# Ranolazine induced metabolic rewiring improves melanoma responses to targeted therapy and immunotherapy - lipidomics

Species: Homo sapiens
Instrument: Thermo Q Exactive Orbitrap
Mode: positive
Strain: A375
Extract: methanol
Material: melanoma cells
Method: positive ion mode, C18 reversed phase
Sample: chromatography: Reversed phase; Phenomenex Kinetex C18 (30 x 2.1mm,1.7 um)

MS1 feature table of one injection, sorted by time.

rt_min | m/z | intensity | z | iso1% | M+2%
1.67 | 229.1438 | 9.2e4 | - | - | -
1.67 | 526.4321 | 8.9e4 | 1 | 34 | -
1.67 | 650.4403 | 6.6e4 | - | - | -
1.67 | 245.1388 | 2.7e4 | - | - | -
1.67 | 252.1599 | 2.5e4 | - | - | -
1.67 | 311.2223 | 2.4e4 | - | - | -
1.69 | 508.3776 | 1.3e5 | - | - | -
1.69 | 360.3631 | 1.2e5 | - | - | -
1.69 | 482.4062 | 1.1e5 | 1 | 22 | -
1.69 | 297.0831 | 5.9e4 | - | - | -
1.69 | 506.3619 | 5.9e4 | - | - | -
1.69 | 463.1315 | 5.8e4 | - | - | -
1.69 | 241.1802 | 2.7e4 | - | - | -
1.69 | 153.1278 | 2.4e4 | - | - | -
1.69 | 226.1442 | 2.3e4 | - | - | -
1.69 | 191.1434 | 2.2e4 | - | - | -
1.71 | 438.3799 | 9.6e4 | - | - | -
1.71 | 219.0909 | 4.8e4 | - | - | -
1.71 | 676.4560 | 3.7e4 | - | - | -
1.71 | 684.2040 | 2.6e4 | - | - | -
1.71 | 277.2166 | 2.5e4 | - | - | -
1.71 | 173.0817 | 2.2e4 | - | - | -
1.71 | 448.2911 | 2.2e4 | - | - | -
1.71 | 461.3225 | 2.2e4 | - | - | -
1.73 | 464.3147 | 2.0e5 | - | - | -
1.73 | 410.3749 | 9.2e4 | - | - | -
1.73 | 352.3217 | 8.4e4 | - | - | -
1.73 | 251.0472 | 6.2e4 | - | - | -
1.73 | 132.1334 | 3.6e4 | - | - | -
1.73 | 494.3617 | 2.9e4 | - | - | -
1.73 | 308.1862 | 2.5e4 | - | - | -
1.73 | 152.0709 | 2.4e4 | - | - | -
1.73 | 472.3276 | 2.2e4 | - | - | -
1.73 | 311.2585 | 2.2e4 | - | - | -
1.76 | 543.3445 | 3.2e5 | 1 | 36 | -
1.76 | 485.2902 | 1.2e5 | - | - | -
1.76 | 502.3182 | 6.3e4 | - | - | -
1.76 | 584.4729 | 5.1e4 | - | - | -
1.76 | 394.3538 | 3.7e4 | - | - | -
1.76 | 628.5009 | 3.4e4 | - | - | -
1.76 | 250.0868 | 3.4e4 | - | - | -
1.76 | 152.1073 | 3.2e4 | - | - | -
1.76 | 651.4431 | 2.9e4 | - | - | -
1.76 | 135.1171 | 2.6e4 | - | - | -
1.76 | 208.1337 | 2.4e4 | - | - | -
1.76 | 474.3433 | 2.3e4 | - | - | -
1.76 | 246.1706 | 2.2e4 | - | - | -
1.76 | 132.1345 | 2.2e4 | - | - | -
1.76 | 430.2806 | 1.9e4 | - | - | -
1.78 | 299.2587 | 1.5e5 | - | - | -
1.78 | 339.2516 | 1.5e5 | - | - | -
1.78 | 287.2375 | 1.0e5 | - | - | -
1.78 | 396.3112 | 9.5e4 | - | - | -
1.78 | 132.1438 | 3.8e4 | - | - | -
1.78 | 212.1286 | 3.1e4 | - | - | -
1.78 | 299.1493 | 2.5e4 | - | - | -
1.78 | 307.1905 | 2.4e4 | - | - | -
1.78 | 360.2384 | 2.3e4 | - | - | -
1.78 | 392.2888 | 2.3e4 | - | - | -
1.78 | 395.3162 | 2.1e4 | - | - | -
1.78 | 329.2693 | 2.0e4 | - | - | -
1.80 | 540.4473 | 6.6e4 | - | - | -
1.80 | 215.1646 | 2.1e4 | - | - | -
1.80 | 136.1124 | 1.9e4 | - | - | -
1.82 | 387.3112 | 2.5e5 | - | - | -
1.82 | 452.3132 | 6.3e4 | - | - | -
1.82 | 400.2701 | 2.2e4 | - | - | -
1.84 | 405.2999 | 1.1e5 | - | - | -
1.84 | 496.4216 | 8.3e4 | - | - | -
1.84 | 139.1232 | 5.0e4 | - | - | -
1.84 | 312.3630 | 3.3e4 | - | - | -
1.84 | 158.1543 | 3.0e4 | - | - | -
1.84 | 432.2965 | 2.9e4 | - | - | -
1.86 | 452.3954 | 7.4e4 | - | - | -
1.86 | 376.2327 | 3.7e4 | - | - | -
1.89 | 497.4326 | 7.0e4 | - | - | -
1.91 | 256.2637 | 2.9e5 | - | - | -
1.91 | 401.2657 | 1.3e5 | - | - | -
1.91 | 430.3894 | 1.2e5 | - | - | -
1.91 | 354.3361 | 1.1e5 | - | - | -
1.91 | 403.2806 | 9.0e4 | - | - | -
1.91 | 593.3651 | 8.2e4 | - | - | -
1.91 | 465.3187 | 7.5e4 | - | - | -
1.91 | 466.2601 | 6.7e4 | - | - | -
1.91 | 420.3325 | 5.5e4 | - | - | -
1.91 | 345.1524 | 5.5e4 | - | - | -
1.91 | 397.3316 | 5.2e4 | - | - | -
1.91 | 235.2061 | 4.7e4 | - | - | -
1.91 | 293.1750 | 4.5e4 | - | - | -
1.93 | 236.2414 | 3.1e5 | - | - | -
1.93 | 797.4856 | 2.9e5 | - | - | -
1.93 | 685.5776 | 2.8e5 | - | - | -
1.93 | 125.5990 | 2.7e5 | - | - | -
1.93 | 298.2743 | 2.6e5 | - | - | -
1.93 | 762.5036 | 2.6e5 | - | - | -
1.93 | 759.5302 | 2.2e5 | 1 | 37 | -
1.93 | 389.3377 | 1.9e5 | - | - | -
1.93 | 735.4856 | 1.9e5 | - | - | -
1.93 | 413.2763 | 1.8e5 | - | - | -
1.93 | 746.5266 | 1.5e5 | - | - | -
1.93 | 781.5070 | 1.5e5 | - | - | -
1.93 | 383.3162 | 1.4e5 | - | - | -
1.93 | 484.2709 | 1.3e5 | - | - | -
1.93 | 403.1942 | 1.2e5 | - | - | -
1.93 | 288.2537 | 1.1e5 | - | - | -
1.93 | 449.2865 | 9.6e4 | - | - | -
1.93 | 413.3069 | 9.5e4 | - | - | -
1.93 | 184.0735 | 9.2e4 | - | - | -
1.93 | 151.1483 | 8.1e4 | - | - | -
1.93 | 421.3681 | 7.6e4 | - | - | -
1.93 | 376.3192 | 7.4e4 | - | - | -
1.93 | 565.3339 | 7.2e4 | - | - | -
1.93 | 159.0418 | 7.0e4 | - | - | -
1.93 | 281.1748 | 6.8e4 | - | - | -
1.93 | 269.2114 | 6.4e4 | - | - | -
1.93 | 237.2215 | 6.2e4 | - | - | -
1.93 | 495.3287 | 6.1e4 | - | - | -
1.93 | 453.2096 | 6.0e4 | - | - | -
1.93 | 371.1680 | 5.8e4 | - | - | -
1.93 | 525.3021 | 5.5e4 | - | - | -
1.93 | 365.1053 | 5.2e4 | - | - | -
1.93 | 351.3268 | 5.0e4 | - | - | -
1.93 | 427.2817 | 5.0e4 | - | - | -
1.93 | 569.4537 | 4.8e4 | - | - | -
1.93 | 439.3782 | 4.8e4 | - | - | -
1.93 | 309.2793 | 4.5e4 | - | - | -
1.93 | 163.1482 | 4.3e4 | - | - | -
1.95 | 427.3038 | 1.7e5 | - | - | -
1.95 | 412.3903 | 1.3e5 | - | - | -
1.95 | 497.3074 | 1.2e5 | - | - | -
1.95 | 537.3390 | 1.1e5 | - | - | -
1.95 | 547.3237 | 1.0e5 | - | - | -
1.95 | 241.2164 | 1.0e5 | - | - | -
1.95 | 449.2499 | 9.1e4 | - | - | -
1.95 | 399.1994 | 9.0e4 | - | - | -
1.95 | 387.1996 | 8.4e4 | - | - | -
1.95 | 377.2158 | 8.4e4 | - | - | -
1.95 | 388.3941 | 8.1e4 | - | - | -
1.95 | 415.1946 | 7.9e4 | - | - | -
1.95 | 297.2427 | 7.7e4 | - | - | -
1.95 | 651.5356 | 7.2e4 | - | - | -
1.95 | 255.1957 | 6.9e4 | - | - | -
1.95 | 443.2258 | 6.6e4 | - | - | -
1.95 | 228.2326 | 6.4e4 | - | - | -
1.95 | 519.2936 | 6.2e4 | - | - | -
1.95 | 385.2214 | 5.9e4 | - | - | -
1.95 | 607.3809 | 5.8e4 | - | - | -
1.95 | 439.2318 | 5.7e4 | - | - | -
1.95 | 253.2165 | 5.7e4 | - | - | -
1.95 | 467.2984 | 5.4e4 | - | - | -
1.95 | 719.5074 | 4.8e4 | - | - | -
1.95 | 625.5160 | 4.7e4 | - | - | -
1.95 | 173.1175 | 4.7e4 | - | - | -
1.95 | 151.0756 | 4.5e4 | - | - | -
1.95 | 563.3552 | 4.4e4 | - | - | -
1.95 | 609.3962 | 4.0e4 | - | - | -
1.97 | 371.1013 | 3.1e5 | - | - | -
1.97 | 429.2516 | 2.6e5 | 1 | 25 | -
1.97 | 554.1764 | 2.2e5 | 1 | 54 | -
1.97 | 311.2950 | 1.5e5 | - | - | -
1.97 | 163.0756 | 7.8e4 | - | - | -
1.97 | 285.1698 | 7.1e4 | - | - | -
1.97 | 415.2444 | 6.8e4 | - | - | -
1.97 | 339.1796 | 6.7e4 | - | - | -
1.97 | 577.3700 | 6.5e4 | - | - | -
1.97 | 309.1310 | 6.2e4 | - | - | -
1.97 | 357.1519 | 5.9e4 | - | - | -
1.97 | 395.1680 | 5.8e4 | - | - | -
1.97 | 345.1902 | 5.7e4 | - | - | -
1.97 | 337.1625 | 5.2e4 | - | - | -
1.97 | 349.2381 | 5.1e4 | - | - | -
1.97 | 443.2762 | 5.0e4 | - | - | -
1.97 | 393.2231 | 5.0e4 | - | - | -
1.97 | 351.1784 | 4.9e4 | - | - | -
1.97 | 493.2764 | 4.9e4 | - | - | -
1.97 | 405.3353 | 4.6e4 | - | - | -
1.99 | 438.2441 | 1.6e5 | - | - | -
1.99 | 389.2284 | 1.4e5 | - | - | -
1.99 | 407.3165 | 1.1e5 | - | - | -
1.99 | 194.1179 | 1.0e5 | - | - | -
1.99 | 282.2792 | 9.2e4 | - | - | -
1.99 | 279.2322 | 8.7e4 | - | - | -
1.99 | 237.1852 | 7.4e4 | - | - | -
1.99 | 343.1735 | 7.1e4 | - | - | -
1.99 | 369.1893 | 6.9e4 | - | - | -
1.99 | 383.2053 | 6.5e4 | - | - | -
1.99 | 313.1640 | 6.1e4 | - | - | -
1.99 | 429.2975 | 6.0e4 | - | - | -
1.99 | 407.2393 | 5.9e4 | - | - | -
1.99 | 437.2510 | 5.4e4 | - | - | -
1.99 | 401.2288 | 4.8e4 | - | - | -
1.99 | 513.4272 | 4.4e4 | - | - | -
1.99 | 433.2905 | 4.4e4 | - | - | -
2.01 | 491.2971 | 1.7e5 | - | - | -
2.01 | 473.2259 | 1.5e5 | - | - | -
2.01 | 457.2409 | 9.6e4 | - | - | -
2.01 | 341.1578 | 9.2e4 | - | - | -
2.01 | 445.2551 | 8.8e4 | - | - | -
2.01 | 195.1231 | 8.7e4 | - | - | -
2.01 | 551.3547 | 7.0e4 | - | - | -
2.01 | 207.1382 | 5.3e4 | - | - | -
2.01 | 279.1953 | 5.1e4 | - | - | -
2.01 | 545.3454 | 4.7e4 | - | - | -
2.01 | 321.2403 | 4.7e4 | - | - | -
2.01 | 281.0996 | 4.7e4 | - | - | -
2.01 | 332.3312 | 4.6e4 | - | - | -
2.01 | 527.4428 | 4.5e4 | - | - | -
2.03 | 753.6165 | 1.7e5 | - | - | -
2.03 | 374.3269 | 1.6e5 | - | - | -
2.03 | 283.2635 | 1.2e5 | - | - | -
2.03 | 495.2918 | 9.9e4 | - | - | -
2.03 | 247.2422 | 9.0e4 | - | - | -
2.03 | 437.2867 | 8.7e4 | - | - | -
2.03 | 295.1907 | 8.2e4 | - | - | -
2.03 | 381.1893 | 7.8e4 | - | - | -
2.03 | 185.1175 | 7.6e4 | - | - | -
2.03 | 569.4893 | 7.4e4 | - | - | -
2.03 | 227.1645 | 5.2e4 | - | - | -
2.03 | 279.1205 | 4.7e4 | - | - | -
2.03 | 487.2665 | 4.3e4 | - | - | -
2.05 | 327.2899 | 2.3e5 | - | - | -
2.05 | 345.3002 | 2.2e5 | - | - | -
2.05 | 493.3127 | 1.2e5 | - | - | -
2.05 | 359.2053 | 1.0e5 | - | - | -
2.05 | 209.1538 | 9.4e4 | - | - | -
2.05 | 374.2173 | 7.1e4 | - | - | -
2.05 | 355.1739 | 6.8e4 | - | - | -
2.05 | 467.2617 | 6.4e4 | - | - | -
2.05 | 381.1674 | 6.2e4 | - | - | -
2.05 | 545.3087 | 6.1e4 | - | - | -
2.05 | 302.1965 | 6.0e4 | - | - | -
2.05 | 417.3367 | 5.4e4 | - | - | -
2.05 | 159.1170 | 5.2e4 | - | - | -
2.05 | 171.1381 | 5.1e4 | - | - | -
2.05 | 390.2128 | 4.9e4 | - | - | -
2.05 | 211.1694 | 4.7e4 | - | - | -
2.05 | 452.2851 | 4.7e4 | - | - | -
2.05 | 359.1681 | 4.7e4 | - | - | -
2.05 | 199.0968 | 4.6e4 | - | - | -
2.05 | 448.2542 | 4.4e4 | - | - | -
2.07 | 439.2664 | 1.6e5 | - | - | -
2.07 | 539.4790 | 1.4e5 | - | - | -
2.07 | 383.3306 | 1.3e5 | - | - | -
2.07 | 459.2703 | 1.2e5 | - | - | -
2.07 | 423.2706 | 1.2e5 | - | - | -
2.07 | 353.1580 | 9.5e4 | - | - | -
2.07 | 375.2488 | 9.2e4 | - | - | -
2.07 | 295.1154 | 8.3e4 | - | - | -
2.07 | 339.1423 | 7.7e4 | - | - | -
2.07 | 385.1838 | 7.6e4 | - | - | -
2.07 | 241.1435 | 7.0e4 | - | - | -
2.07 | 327.1795 | 6.8e4 | - | - | -
2.07 | 225.1487 | 6.5e4 | - | - | -
2.07 | 345.2025 | 6.2e4 | - | - | -
2.07 | 199.1332 | 6.2e4 | - | - | -
2.07 | 323.1469 | 6.2e4 | - | - | -
2.07 | 219.1382 | 6.0e4 | - | - | -
2.07 | 271.2272 | 5.2e4 | - | - | -
2.07 | 589.3704 | 5.0e4 | - | - | -
2.07 | 555.4736 | 4.9e4 | - | - | -
2.07 | 507.3290 | 4.8e4 | - | - | -
2.07 | 132.1433 | 4.6e4 | - | - | -
2.07 | 139.0949 | 4.1e4 | - | - | -
2.09 | 455.3350 | 2.5e5 | - | - | -
2.09 | 415.3420 | 2.3e5 | - | - | -
2.09 | 479.2972 | 1.4e5 | - | - | -
2.09 | 363.2527 | 1.4e5 | - | - | -
2.09 | 377.2287 | 1.3e5 | - | - | -
2.09 | 531.3289 | 1.0e5 | - | - | -
2.09 | 411.2252 | 6.6e4 | - | - | -
2.09 | 385.2346 | 6.4e4 | - | - | -
2.12 | 228.1961 | 2.1e5 | - | - | -
2.12 | 433.2547 | 1.4e5 | - | - | -
2.12 | 329.1575 | 1.2e5 | - | - | -
2.12 | 359.2181 | 6.8e4 | - | - | -
2.12 | 340.3942 | 6.4e4 | - | - | -
2.12 | 297.1313 | 6.2e4 | - | - | -
2.12 | 373.2336 | 6.2e4 | - | - | -
2.14 | 719.5608 | 3.3e5 | - | - | -
2.14 | 284.2951 | 2.1e5 | - | - | -
2.14 | 1023.6523 | 1.1e5 | 1 | 68 | -
2.14 | 393.2981 | 8.6e4 | - | - | -
2.14 | 393.3726 | 6.2e4 | - | - | -
2.14 | 399.3262 | 4.8e4 | - | - | -
2.14 | 379.2454 | 4.5e4 | - | - | -
2.16 | 714.6063 | 1.2e5 | 1 | 36 | -
2.16 | 982.6252 | 8.6e4 | - | - | -
2.16 | 465.2818 | 7.7e4 | - | - | -
2.16 | 151.1119 | 6.8e4 | - | - | -
2.16 | 201.1124 | 5.6e4 | - | - | -
2.16 | 223.1696 | 5.5e4 | - | - | -
2.16 | 432.2593 | 4.9e4 | - | - | -
2.16 | 377.1959 | 4.9e4 | - | - | -
2.16 | 183.1382 | 4.7e4 | - | - | -
2.18 | 395.3890 | 2.5e5 | 1 | 35 | -
2.18 | 763.5661 | 2.3e5 | 1 | 58 | -
2.18 | 277.2851 | 1.8e5 | - | - | -
2.18 | 417.3688 | 1.8e5 | - | - | -
2.18 | 418.2595 | 1.7e5 | - | - | -
2.18 | 818.5665 | 1.6e5 | 1 | 53 | -
2.18 | 741.6407 | 1.6e5 | - | - | -
2.18 | 326.3053 | 1.5e5 | - | - | -
2.18 | 191.1068 | 1.1e5 | - | - | -
2.18 | 729.4327 | 1.1e5 | - | - | -
2.18 | 290.2694 | 9.0e4 | - | - | -
2.18 | 399.1778 | 9.0e4 | - | - | -
2.18 | 463.2656 | 8.5e4 | - | - | -
2.18 | 455.2257 | 8.1e4 | - | - | -
2.18 | 310.3108 | 8.0e4 | - | - | -
2.18 | 269.1749 | 7.9e4 | - | - | -
2.18 | 441.3087 | 7.8e4 | - | - | -
2.18 | 527.3176 | 7.6e4 | - | - | -
2.18 | 561.3399 | 7.4e4 | - | - | -
2.18 | 455.2613 | 7.3e4 | - | - | -
2.18 | 475.2662 | 7.3e4 | - | - | -
2.18 | 135.0806 | 7.2e4 | - | - | -
2.18 | 505.2764 | 6.7e4 | - | - | -
2.18 | 323.1851 | 6.6e4 | - | - | -
2.18 | 395.2051 | 6.2e4 | - | - | -
2.18 | 213.1851 | 6.2e4 | - | - | -
2.18 | 265.2166 | 6.2e4 | - | - | -
2.18 | 605.3657 | 6.2e4 | - | - | -
2.18 | 517.3492 | 6.1e4 | - | - | -
2.18 | 249.1852 | 5.9e4 | - | - | -
2.18 | 445.2333 | 5.8e4 | - | - | -
2.18 | 163.1119 | 5.8e4 | - | - | -
2.18 | 197.1540 | 5.6e4 | - | - | -
2.18 | 255.1226 | 5.4e4 | - | - | -
2.18 | 413.2159 | 5.2e4 | - | - | -
2.18 | 151.0756 | 4.9e4 | - | - | -
2.18 | 384.2370 | 4.8e4 | - | - | -
2.18 | 369.2272 | 4.7e4 | - | - | -
2.18 | 416.2636 | 4.4e4 | - | - | -
2.18 | 199.1696 | 4.4e4 | - | - | -
2.18 | 276.1446 | 4.4e4 | - | - | -
2.18 | 191.1432 | 4.2e4 | - | - | -
2.20 | 221.2225 | 2.7e5 | - | - | -
2.20 | 535.3238 | 1.1e5 | - | - | -
2.20 | 381.5059 | 1.0e5 | - | - | -
2.20 | 165.0912 | 9.6e4 | - | - | -
2.20 | 553.3335 | 8.1e4 | - | - | -
2.20 | 237.1488 | 7.9e4 | - | - | -
2.20 | 423.3839 | 7.6e4 | - | - | -
2.20 | 411.2000 | 7.2e4 | - | - | -
2.20 | 223.1331 | 7.2e4 | - | - | -
2.20 | 418.2438 | 7.1e4 | - | - | -
2.20 | 483.2725 | 6.6e4 | - | - | -
2.20 | 271.1540 | 6.5e4 | - | - | -
2.20 | 465.4314 | 6.4e4 | - | - | -
2.20 | 251.2009 | 6.3e4 | - | - | -
2.20 | 257.1386 | 5.9e4 | - | - | -
2.20 | 161.0962 | 5.9e4 | - | - | -
2.20 | 329.1961 | 5.6e4 | - | - | -
2.20 | 221.1175 | 5.6e4 | - | - | -
2.20 | 243.1230 | 5.5e4 | - | - | -
2.20 | 299.1487 | 5.4e4 | - | - | -
2.20 | 383.1687 | 5.3e4 | - | - | -
2.20 | 405.2232 | 5.2e4 | - | - | -
2.20 | 369.1529 | 5.0e4 | - | - | -
2.20 | 493.2764 | 4.9e4 | - | - | -
2.20 | 221.1539 | 4.8e4 | - | - | -
2.20 | 597.5208 | 4.7e4 | - | - | -
2.22 | 507.2920 | 1.0e5 | - | - | -
2.22 | 453.2812 | 8.7e4 | - | - | -
2.22 | 521.3081 | 7.5e4 | - | - | -
2.22 | 464.3045 | 6.4e4 | - | - | -
2.22 | 285.1321 | 4.8e4 | - | - | -
2.24 | 283.1156 | 6.8e4 | - | - | -
2.24 | 228.1597 | 6.2e4 | - | - | -
2.24 | 213.1598 | 4.8e4 | - | - | -
2.24 | 393.2230 | 4.7e4 | - | - | -
2.26 | 1007.6574 | 2.0e5 | 1 | 57 | -
2.26 | 451.2654 | 1.3e5 | - | - | -
2.26 | 966.6313 | 1.2e5 | - | - | -
2.26 | 473.2863 | 1.1e5 | - | - | -
2.26 | 403.2442 | 1.1e5 | - | - | -
2.26 | 391.2440 | 8.4e4 | - | - | -
2.26 | 325.1631 | 6.5e4 | - | - | -
2.26 | 425.2155 | 6.1e4 | - | - | -
2.26 | 367.2109 | 5.8e4 | - | - | -
2.26 | 346.2231 | 4.8e4 | - | - | -
2.29 | 463.3013 | 2.7e5 | - | - | -
2.29 | 473.3251 | 1.8e5 | - | - | -
2.29 | 447.2705 | 1.5e5 | - | - | -
2.29 | 729.4684 | 1.2e5 | - | - | -
2.29 | 549.3389 | 1.0e5 | - | - | -
2.29 | 485.2719 | 9.6e4 | - | - | -
2.29 | 477.3182 | 8.0e4 | - | - | -
2.29 | 311.1855 | 7.6e4 | - | - | -
2.29 | 563.3188 | 6.8e4 | - | - | -
2.29 | 269.1384 | 6.2e4 | - | - | -
2.29 | 309.1694 | 5.7e4 | - | - | -
2.29 | 423.2363 | 5.3e4 | - | - | -
2.29 | 281.1375 | 5.3e4 | - | - | -
2.29 | 178.1229 | 5.0e4 | - | - | -
2.31 | 422.3267 | 2.8e5 | - | - | -
2.31 | 190.0500 | 2.2e5 | - | - | -
2.31 | 657.2348 | 1.8e5 | - | - | -
2.31 | 251.1279 | 1.6e5 | - | - | -
2.31 | 581.5257 | 1.5e5 | - | - | -
